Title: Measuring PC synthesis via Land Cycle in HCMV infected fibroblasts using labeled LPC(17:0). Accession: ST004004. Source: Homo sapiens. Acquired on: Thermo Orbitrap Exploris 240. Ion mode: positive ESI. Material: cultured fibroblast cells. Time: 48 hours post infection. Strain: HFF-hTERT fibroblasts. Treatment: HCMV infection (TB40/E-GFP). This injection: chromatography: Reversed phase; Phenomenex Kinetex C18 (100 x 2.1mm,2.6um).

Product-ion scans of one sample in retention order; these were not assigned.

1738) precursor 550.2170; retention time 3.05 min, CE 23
74.0874 58
83.0651 59
202.0657 100
309.9691 53

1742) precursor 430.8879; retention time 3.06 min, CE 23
192.0152 34
202.0655 60
225.1903 31
295.1559 34
361.0260 100
363.0831 37

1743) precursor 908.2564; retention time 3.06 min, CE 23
107.9672 78
177.1777 62
192.0304 59
202.0886 100
355.0684 64
483.8373 60

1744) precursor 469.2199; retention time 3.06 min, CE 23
61.0119 31
94.0589 31
202.9527 31
227.2899 32
278.0348 32
395.7435 32
404.1338 31
461.9807 29
469.2198 100

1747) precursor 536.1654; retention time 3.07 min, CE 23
197.8204 22
281.0509 26
299.0622 100
415.0374 47
443.8773 27
503.1084 36

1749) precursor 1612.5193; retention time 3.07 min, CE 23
188.4937 85
206.7722 76
261.3166 78
273.5781 77
423.5352 90
488.4361 100
613.0114 85
780.8727 81
1435.0531 83

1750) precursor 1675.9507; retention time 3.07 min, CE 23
195.0139 82
205.6810 95
239.4037 84
301.8500 85
514.7545 96
1582.6957 100
1650.7708 97

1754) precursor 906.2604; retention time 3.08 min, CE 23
110.9548 75
295.1023 83
320.0783 74
396.3982 100
429.0883 100
741.4813 99
775.2560 82

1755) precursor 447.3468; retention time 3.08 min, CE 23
88.0420 46
115.9425 45
127.0178 45
127.0581 51
202.0657 100
204.0347 44
310.9880 57

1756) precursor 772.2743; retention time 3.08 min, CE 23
166.1643 79
377.9521 100
425.2878 70
560.3800 84
755.4645 85

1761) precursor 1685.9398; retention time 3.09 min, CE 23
252.0239 80
319.5244 78
412.3352 95
434.4619 83
624.6827 86
1276.7771 100
1490.4598 83

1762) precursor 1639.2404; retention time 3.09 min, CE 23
268.7735 87
299.4496 100
324.5844 90
364.2123 90
378.9842 92
403.5834 98
553.3649 88
998.4622 94
1088.1819 100
1131.2111 93

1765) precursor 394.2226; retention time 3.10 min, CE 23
57.0446 100
60.0316 86
148.1147 98
181.9892 91

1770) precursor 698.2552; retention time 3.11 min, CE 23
83.8784 48
90.9763 64
91.9874 52
154.1191 48
239.0952 97
369.1214 100
519.3924 49
607.6155 49
645.6984 50

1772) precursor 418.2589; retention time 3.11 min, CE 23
73.8474 81
81.4675 76
87.9219 67
129.7996 100
130.3827 80
185.2908 77
275.9574 77

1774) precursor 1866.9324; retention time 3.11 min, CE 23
178.4704 100
199.6245 83
251.5012 82
849.3698 82

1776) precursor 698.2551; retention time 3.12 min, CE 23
80.9479 100
94.1322 96
145.0549 99
214.1223 95
235.8418 90
370.8912 89
502.4720 93
599.7638 98

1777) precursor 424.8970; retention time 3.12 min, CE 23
51.0322 96
56.0451 80
72.8877 100
107.9585 82
174.1266 80
339.7147 88

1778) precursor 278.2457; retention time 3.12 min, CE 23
83.0867 68
99.0777 71
105.9580 77
146.0616 73
160.9420 93
193.7789 95
201.1164 62
278.2438 100

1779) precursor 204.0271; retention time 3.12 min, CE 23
148.0145 12
204.0269 100

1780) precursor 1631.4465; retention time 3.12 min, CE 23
160.1180 91
203.0712 99
302.2662 100
358.3944 88
367.0857 90
1439.3041 98

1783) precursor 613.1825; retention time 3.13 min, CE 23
151.8428 26
355.0694 49
356.0707 37
357.0666 81
358.0676 100
464.0514 31
473.8479 30

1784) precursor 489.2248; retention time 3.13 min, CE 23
84.0349 8
104.9868 7
129.9722 7
304.1596 11
428.0226 7
438.4800 8
489.2243 100

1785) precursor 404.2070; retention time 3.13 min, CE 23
59.9445 79
63.9739 89
175.9115 77
267.0608 100
329.8514 87
331.8288 97
373.9673 89

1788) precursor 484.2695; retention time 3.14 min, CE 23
115.0905 52
207.9254 67
253.2565 53
484.2739 100

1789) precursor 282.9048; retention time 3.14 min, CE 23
57.0538 100
58.9700 93
70.0422 93
70.9541 85
144.1293 98

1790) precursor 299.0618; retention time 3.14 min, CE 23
57.8920 41
72.0609 40
102.9248 38
240.1696 46
299.0622 100

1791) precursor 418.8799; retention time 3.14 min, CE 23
124.0276 88
196.0383 99
238.9683 96
292.7944 100
350.8927 99
363.1709 92

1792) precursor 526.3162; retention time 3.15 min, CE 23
133.8945 100
180.1580 74
255.0565 80
261.8481 73
277.0716 71
303.8427 71
327.2020 92
423.2730 77
467.2192 86

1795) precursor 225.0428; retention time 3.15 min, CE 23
224.9784 39
225.0430 76
225.1482 25
225.1956 100
